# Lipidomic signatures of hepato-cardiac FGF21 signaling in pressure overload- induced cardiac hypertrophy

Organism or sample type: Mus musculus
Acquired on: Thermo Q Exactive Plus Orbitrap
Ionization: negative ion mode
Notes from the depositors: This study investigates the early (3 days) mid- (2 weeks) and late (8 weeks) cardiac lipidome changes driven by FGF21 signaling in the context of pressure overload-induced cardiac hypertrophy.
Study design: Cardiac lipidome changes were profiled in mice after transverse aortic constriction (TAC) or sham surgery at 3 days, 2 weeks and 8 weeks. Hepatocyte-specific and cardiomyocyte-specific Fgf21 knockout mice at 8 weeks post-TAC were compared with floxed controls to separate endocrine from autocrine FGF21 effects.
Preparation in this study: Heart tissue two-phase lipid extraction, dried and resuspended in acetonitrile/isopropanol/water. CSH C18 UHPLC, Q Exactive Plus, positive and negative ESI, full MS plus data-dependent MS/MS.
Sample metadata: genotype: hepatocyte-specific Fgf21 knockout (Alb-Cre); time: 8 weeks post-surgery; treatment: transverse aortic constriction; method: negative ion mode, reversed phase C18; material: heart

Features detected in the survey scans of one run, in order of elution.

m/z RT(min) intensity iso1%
265.1558 16.36 6.1e4 -
505.0120 16.39 6.0e4 -
158.8918 16.41 2.5e5 -
191.0816 16.43 9.5e4 -
275.1405 16.43 8.4e4 -
221.1290 16.44 3.3e5 -
279.1716 16.44 2.4e5 -
581.5269 16.44 2.2e5 36
609.5580 16.44 2.1e5 44
709.6474 16.44 1.3e5 -
701.5850 16.44 9.9e4 42
173.0709 16.44 8.0e4 -
165.0658 16.44 6.9e4 -
215.0819 16.44 6.5e4 -
189.0660 16.44 6.4e4 -
203.0818 16.44 6.4e4 -
237.1242 16.44 6.3e4 -
261.1246 16.44 6.1e4 -
725.6420 16.45 2.4e5 43
159.0552 16.45 2.3e5 -
293.1797 16.45 1.9e5 -
253.1193 16.45 1.8e5 -
176.0706 16.45 1.6e5 -
1027.8675 16.45 1.0e5 85
207.1131 16.45 9.0e4 -
217.0976 16.45 8.1e4 -
207.0767 16.45 7.5e4 -
175.0502 16.45 7.5e4 -
249.1244 16.45 7.2e4 -
743.5956 16.45 6.2e4 -
435.0279 16.45 6.0e4 -
159.8837 16.48 2.5e5 -
333.8566 16.50 1.1e5 -
162.8872 16.50 6.6e4 -
391.0024 16.50 6.6e4 -
509.0244 16.50 6.1e4 -
581.0440 16.50 5.8e4 -
176.8583 16.51 2.8e5 -
158.8919 16.53 3.0e5 -
212.9973 16.53 8.7e4 -
421.0121 16.53 6.4e4 -
315.0277 16.53 6.1e4 -
503.0157 16.53 5.9e4 -
240.8250 16.54 2.1e5 -
176.8865 16.54 1.1e5 -
230.9312 16.54 1.0e5 -
273.0169 16.54 1.0e5 -
479.0339 16.54 8.0e4 -
431.0163 16.54 6.3e4 -
429.0371 16.54 6.1e4 -
271.0211 16.54 6.0e4 -
155.8858 16.55 2.2e5 -
336.8563 16.55 1.9e5 -
178.8873 16.55 1.4e5 -
233.9303 16.55 1.0e5 -
451.0028 16.55 7.4e4 -
235.9305 16.55 6.8e4 -
627.0292 16.55 6.3e4 -
248.9956 16.56 6.2e4 -
631.0419 16.56 5.9e4 -
156.9798 16.57 8.6e4 -
519.0269 16.57 7.4e4 -
268.9857 16.58 7.1e4 -
180.8893 16.58 6.7e4 -
541.0509 16.58 6.1e4 -
633.0375 16.58 6.0e4 -
301.0119 16.60 6.7e4 -
176.8583 16.62 3.2e5 -
218.8773 16.62 1.1e5 -
249.1244 16.62 7.1e4 -
177.9075 16.62 6.7e4 -
344.9983 16.62 5.8e4 -
165.8362 16.63 1.6e5 -
218.1293 16.63 1.2e5 -
230.9874 16.63 6.9e4 -
575.0532 16.63 6.6e4 -
541.0312 16.63 6.5e4 -
321.8146 16.63 6.4e4 -
465.0552 16.63 6.0e4 -
221.0927 16.63 5.8e4 -
219.1133 16.65 2.0e5 -
189.8605 16.65 6.7e4 -
156.0654 16.66 1.4e5 -
201.8012 16.66 1.2e5 -
353.0247 16.67 1.0e5 -
214.0979 16.67 9.2e4 -
573.0570 16.67 6.2e4 -
505.0123 16.67 6.0e4 -
174.8279 16.69 6.3e4 -
493.0129 16.69 5.9e4 -
209.0924 16.70 8.5e4 -
228.1350 16.70 6.3e4 -
467.0339 16.71 6.6e4 -
481.0300 16.71 5.9e4 -
186.8870 16.72 2.0e5 -
629.0625 16.72 6.1e4 -
221.8782 16.74 1.1e5 -
559.0414 16.74 8.2e4 -
601.0310 16.74 6.6e4 -
225.1240 16.74 6.4e4 -
515.0520 16.74 6.0e4 -
229.1190 16.74 5.9e4 -
307.1955 16.75 6.2e4 -
206.9417 16.76 2.8e5 -
164.8879 16.76 9.0e4 -
353.0046 16.77 6.9e4 -
320.9981 16.77 6.7e4 -
653.0453 16.79 5.9e4 -
509.0444 16.79 5.9e4 -
395.0155 16.79 5.9e4 -
236.9299 16.81 1.6e5 -
177.8879 16.81 6.3e4 -
303.0074 16.81 6.0e4 -
158.8919 16.82 2.8e5 -
189.8880 16.82 2.0e5 -
160.8850 16.82 1.6e5 -
192.8554 16.82 1.3e5 -
176.8583 16.83 3.1e5 -
293.1797 16.84 1.9e5 -
182.9864 16.84 7.1e4 -
205.0975 16.84 6.5e4 -
445.0121 16.84 6.4e4 -
595.0229 16.85 6.5e4 -
162.8872 16.85 6.2e4 -
161.8883 16.86 6.8e4 -
367.0204 16.88 5.9e4 -
417.0375 16.89 5.9e4 -
172.8886 16.90 8.2e4 -
259.0010 16.91 1.1e5 -
218.8772 16.92 1.1e5 -
238.9321 16.93 8.7e4 -
159.9776 16.94 5.8e4 -
389.0060 16.96 7.1e4 -
471.0088 16.96 5.9e4 -
218.8766 16.97 7.8e4 -
269.0021 16.97 6.4e4 -
746.6154 16.98 1.6e5 -
218.8771 17.01 1.0e5 -
180.8894 17.04 6.2e4 -
232.9295 17.05 6.4e4 -
198.8636 17.05 5.9e4 -
397.0109 17.05 5.7e4 -
176.8583 17.06 3.1e5 -
230.9879 17.06 6.6e4 -
599.0349 17.09 8.0e4 -
323.1691 17.09 7.0e4 -
261.7753 17.09 6.9e4 -
549.0378 17.09 6.3e4 -
187.0966 17.10 6.0e4 -
305.0231 17.13 9.7e4 -
218.8771 17.14 8.6e4 -
230.9879 17.15 6.7e4 -
475.0219 17.16 6.0e4 -
367.0041 17.17 6.0e4 -
605.0638 17.17 5.9e4 -
155.8644 17.19 7.2e4 -
224.8264 17.19 6.5e4 -
591.0479 17.19 6.3e4 -
1044.8579 17.19 5.8e4 -
176.8583 17.23 3.0e5 -
435.0277 17.23 6.9e4 -
289.0118 17.24 9.8e4 -
465.0180 17.24 8.7e4 -
245.0041 17.24 7.5e4 -
207.0043 17.24 7.2e4 -
307.0025 17.25 8.6e4 -
625.0502 17.25 7.4e4 -
195.0066 17.25 5.8e4 -
199.8502 17.26 1.3e5 -
212.9973 17.27 7.7e4 -
205.0086 17.27 5.8e4 -
447.0277 17.29 8.3e4 -
567.0284 17.29 7.0e4 -
222.9994 17.31 7.9e4 -
261.7753 17.31 5.8e4 -
581.0442 17.33 5.8e4 -
597.0189 17.34 6.1e4 -
176.8583 17.35 3.1e5 -
860.5914 17.35 1.4e5 28
367.0205 17.35 5.7e4 -
218.8773 17.38 9.8e4 -
389.0062 17.38 6.7e4 -
453.0183 17.39 6.8e4 -
317.0063 17.39 5.9e4 -
221.0241 17.42 6.0e4 -
607.0227 17.43 6.5e4 -
569.0243 17.43 6.0e4 -
158.8919 17.44 2.4e5 -
461.0436 17.44 8.0e4 -
301.0119 17.44 6.7e4 -
230.9881 17.44 6.2e4 -
541.0311 17.44 6.0e4 -
271.0211 17.45 6.1e4 -
307.1953 17.45 5.7e4 -
565.0491 17.46 7.6e4 -
627.0291 17.46 6.8e4 -
537.0179 17.46 6.8e4 -
230.9879 17.49 7.5e4 -
293.1797 17.53 1.8e5 -
363.0094 17.55 6.1e4 -
